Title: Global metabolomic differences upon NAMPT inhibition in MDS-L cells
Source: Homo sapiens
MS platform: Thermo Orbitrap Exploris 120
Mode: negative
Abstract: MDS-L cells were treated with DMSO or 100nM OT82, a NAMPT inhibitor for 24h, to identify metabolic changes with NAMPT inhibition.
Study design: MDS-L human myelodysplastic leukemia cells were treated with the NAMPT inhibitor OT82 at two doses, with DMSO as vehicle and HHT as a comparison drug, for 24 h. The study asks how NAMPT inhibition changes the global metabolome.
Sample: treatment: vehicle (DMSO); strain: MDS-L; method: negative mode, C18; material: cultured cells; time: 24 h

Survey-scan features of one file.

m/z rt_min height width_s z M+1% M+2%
332.003 0.84 1.4e5 5 - - -
639.956 0.84 1.3e5 4 - - -
572.959 0.84 1.3e5 4 - - -
751.482 0.84 1.2e5 4 - - -
851.006 0.84 1.1e5 4 - - -
261.985 0.84 1.1e5 2 - - -
741.005 0.84 1.0e5 2 - - -
837.979 0.84 9.1e4 1 - - -
664.984 0.85 3.7e5 5 - - -
746.987 0.85 3.4e5 3 - - -
658.955 0.85 3.0e5 6 - - -
703.950 0.85 1.9e5 4 - - -
553.992 0.85 1.7e5 6 - - -
814.974 0.85 1.6e5 3 - - -
587.982 0.85 1.6e5 4 - - -
881.974 0.85 1.3e5 4 - - -
881.003 0.85 1.3e5 2 - - -
633.956 0.85 1.2e5 2 - - -
755.976 0.85 1.2e5 3 - - -
784.029 0.85 1.1e5 3 - - -
893.955 0.85 1.0e5 2 - - -
657.976 0.85 2.5e5 2 - - -
794.966 0.85 1.9e5 6 - - -
688.944 0.85 1.5e5 3 - - -
826.478 0.85 1.5e5 1 - - -
594.961 0.85 1.4e5 2 - - -
651.010 0.85 1.3e5 4 - - -
696.962 0.85 1.2e5 3 - - -
97.041 0.85 1.2e5 8 - - -
896.977 0.85 1.2e5 2 - - -
411.991 0.86 2.0e5 6 - - -
710.969 0.86 1.8e5 3 - - -
500.977 0.86 1.6e5 5 - - -
763.941 0.86 1.2e5 2 - - -
620.979 0.86 1.5e5 4 - - -
696.932 0.86 1.2e5 2 - - -
562.936 0.86 1.2e5 1 - - -
928.926 0.86 1.2e5 5 - - -
380.935 0.86 1.0e5 3 - - -
846.922 0.86 1.0e5 2 - - -
